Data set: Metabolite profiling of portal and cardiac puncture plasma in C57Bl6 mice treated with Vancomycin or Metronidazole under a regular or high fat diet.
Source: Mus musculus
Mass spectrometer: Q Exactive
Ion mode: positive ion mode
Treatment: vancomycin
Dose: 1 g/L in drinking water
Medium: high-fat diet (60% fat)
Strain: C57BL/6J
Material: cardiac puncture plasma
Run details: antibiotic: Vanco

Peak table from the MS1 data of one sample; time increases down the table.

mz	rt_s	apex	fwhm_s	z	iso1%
196.153	26	6.3e5	22	1	11
296.043	27	5.7e5	17	-	-
186.980	30	2.3e5	65	-	-
75.099	32	3.0e5	1	-	-
144.981	33	6.5e5	25	1	7
163.132	34	8.6e5	4	-	-
146.979	39	3.5e5	29	1	5
114.091	39	2.3e5	21	-	-
163.132	42	8.7e5	11	-	-
74.096	44	1.9e6	2	-	-
79.021	44	8.5e5	15	-	-
140.106	44	2.1e5	27	-	-
85.039	46	1.9e5	21	-	-
74.096	48	1.5e6	1	-	-
163.132	48	8.3e5	6	-	-
74.096	48	1.4e6	2	-	-
102.127	49	4.1e5	5	-	-
140.106	52	2.2e5	4	-	-
130.060	53	5.1e5	23	-	-
102.127	53	2.8e5	2	-	-
173.077	54	3.9e5	24	-	-
114.091	54	2.5e5	49	-	-
102.127	55	2.7e5	32	-	-
163.132	56	8.6e5	5	-	-
184.985	56	5.6e5	65	1	7
130.060	56	5.3e5	16	-	-
223.987	56	4.5e5	55	-	-
85.039	56	2.4e5	8	-	-
177.038	59	4.0e5	6	1	7
194.065	59	3.0e5	6	1	6
85.039	59	2.3e5	6	-	-
163.132	60	8.4e5	12	-	-
211.111	62	2.7e5	6	1	16
250.986	64	1.4e6	15	1	3
250.036	64	2.4e5	6	-	-
369.349	66	1.3e6	7	1	31
151.096	66	1.9e6	50	-	-
85.039	68	2.2e5	5	-	-
144.981	70	4.1e5	9	1	6
163.132	70	8.0e5	8	-	-
241.002	71	8.4e5	6	-	-
473.954	72	1.8e5	5	-	-
168.122	72	4.5e5	47	-	-
131.533	72	2.8e5	5	-	-
239.147	73	9.4e5	74	-	-
79.021	73	6.5e5	16	-	-
212.148	73	2.0e5	67	-	-
85.039	74	2.5e5	7	1	4
195.122	74	2.7e6	72	1	8
296.043	78	3.5e5	16	1	4
130.060	78	6.1e5	16	1	5
173.077	78	3.2e5	6	-	-
300.199	79	3.8e5	76	-	-
85.039	79	2.7e5	9	-	-
256.174	79	4.3e5	73	1	12
140.106	80	2.3e5	29	-	-
217.103	80	2.6e5	8	1	10
409.837	83	2.5e5	7	-	-
140.106	83	2.4e5	4	-	-
308.889	83	2.9e5	7	-	-
314.883	83	2.7e5	7	-	-
508.788	84	4.4e5	7	-	-
605.740	84	1.7e5	7	-	-
411.835	84	1.7e5	7	-	-
116.984	84	9.0e5	7	-	-
310.887	84	8.7e5	7	-	-
312.885	84	8.6e5	7	-	-
506.790	84	4.9e5	7	-	-
504.792	84	2.3e5	7	-	-
510.786	84	2.2e5	7	-	-
407.840	84	1.8e5	7	-	-
213.936	84	1.8e5	7	-	-
283.173	84	1.8e5	75	-	-
114.986	85	9.1e5	7	-	-
689.601	90	1.7e5	7	-	-
76.732	90	2.5e5	6	-	-
311.219	90	1.9e5	6	1	27
295.225	91	6.6e5	7	-	-
367.333	91	6.1e5	7	-	-
277.214	91	2.3e5	9	-	-
149.132	91	2.2e5	7	-	-
696.587	91	1.9e5	5	-	-
687.565	91	1.8e5	5	-	-
706.607	91	1.8e5	5	1	62
319.224	91	4.9e5	6	1	22
147.116	91	2.9e5	8	-	-
293.209	91	2.4e5	6	1	23
175.147	91	4.0e5	7	1	14
688.596	91	3.6e5	6	-	-
243.209	91	2.8e5	7	-	-
121.100	91	2.1e5	7	-	-
257.225	91	1.7e5	8	1	24
666.613	92	1.1e6	7	1	52
161.132	92	4.3e5	7	1	19
776.224	92	3.0e5	3	1	71
708.505	92	2.1e5	5	1	58
219.209	92	1.9e5	7	-	-
684.197	92	2.3e5	4	1	65
532.437	92	6.2e5	4	1	33
76.733	92	4.2e5	7	-	-
544.454	92	3.1e5	5	1	34
638.567	92	2.5e5	5	1	41
368.337	92	2.0e5	6	-	-
682.534	92	2.0e5	4	1	38
736.581	92	2.0e5	6	-	-
76.845	92	1.9e5	6	-	-
279.193	92	1.8e5	6	1	21
680.474	93	2.1e6	5	1	48
536.162	93	1.4e6	4	1	46
610.179	93	8.0e5	4	1	53
219.173	93	6.5e5	5	1	15
702.206	93	5.2e5	3	1	59
636.551	93	4.7e5	5	1	47
516.424	93	4.7e5	5	1	33
658.536	93	4.5e5	5	1	51
634.535	93	3.9e5	5	1	45
660.551	93	3.5e5	4	-	-
515.410	93	2.2e5	5	-	-
610.535	93	2.1e5	5	-	-
339.287	93	1.7e5	5	-	-
638.332	93	9.1e5	5	1	37
621.305	94	6.5e5	5	1	40
628.189	94	6.1e5	3	1	61
488.392	94	3.4e5	5	-	-
668.620	94	1.8e5	7	-	-
447.344	94	8.3e5	4	1	26
682.357	94	5.0e5	4	1	39
423.344	94	2.8e5	4	-	-
639.306	94	2.7e5	5	-	-
371.098	94	8.5e5	4	1	27
554.172	95	6.6e5	3	1	42
419.313	95	9.1e5	4	1	33
144.981	95	3.9e5	1	-	-
146.979	95	2.7e5	1	-	-
531.271	95	2.2e6	4	1	37
548.298	95	1.8e6	4	1	38
72.701	95	3.2e5	5	-	-
371.313	95	2.5e5	6	-	-
409.181	95	2.3e5	4	-	-
363.250	95	2.1e6	4	1	22
391.281	95	9.2e5	5	1	26
445.117	95	2.3e5	4	1	28
202.016	95	2.3e5	3	-	-
576.328	95	2.3e5	4	1	34
405.370	95	1.9e5	5	-	-
247.131	95	1.7e5	4	-	-
637.300	96	3.1e6	5	1	38
377.226	96	5.4e5	4	1	21
393.203	96	4.2e5	4	1	21
223.062	96	3.8e5	5	-	-
297.080	96	2.8e5	3	-	-
475.376	96	2.7e5	5	1	33
377.266	96	2.2e5	4	-	-
745.511	96	2.2e5	4	-	-
461.396	96	1.9e5	5	1	26
353.118	96	3.3e5	4	1	16
463.128	96	2.8e5	3	1	41
572.412	96	2.5e5	4	1	39
448.398	96	2.0e5	4	1	35
409.198	96	1.8e5	3	-	-
474.376	96	2.7e5	4	-	-
447.381	96	1.8e5	5	-	-
544.381	97	9.9e5	4	-	-
420.329	97	7.1e5	4	1	29
460.360	97	3.6e5	4	-	-
431.349	97	3.6e5	4	1	29
403.230	97	2.7e5	4	1	27
173.118	97	2.3e5	4	-	-
433.331	97	5.1e5	6	-	-
446.345	97	3.9e5	4	-	-
746.499	97	2.1e5	4	1	62
558.396	97	1.0e6	4	1	37
429.320	97	1.9e5	4	-	-
730.467	97	1.7e5	5	-	-
397.292	97	3.1e5	5	1	32
477.391	97	1.9e5	6	-	-
632.432	97	1.8e5	5	-	-
723.423	97	1.7e5	3	-	-
432.329	98	1.9e6	4	-	-
172.114	98	1.8e6	5	-	-
415.303	98	1.6e6	4	1	18
149.023	98	9.2e5	6	-	-
518.367	98	6.9e5	5	1	38
220.135	98	3.2e5	3	-	-
545.385	98	3.1e5	4	-	-
518.402	98	2.6e5	4	-	-
313.141	98	1.8e5	3	-	-
718.467	98	1.8e6	4	1	40
182.080	98	1.6e6	2	1	9
516.350	98	1.5e6	3	1	30
430.313	98	1.3e6	3	1	24
790.524	98	7.6e5	3	1	43
150.054	98	5.9e5	3	-	-
590.386	98	5.6e5	4	1	37
413.287	98	5.1e5	3	1	22
512.283	98	3.9e5	2	1	35
418.314	98	3.9e5	4	-	-
576.371	98	3.8e5	4	1	34
535.321	98	3.7e5	3	1	23
205.085	98	3.6e5	3	-	-
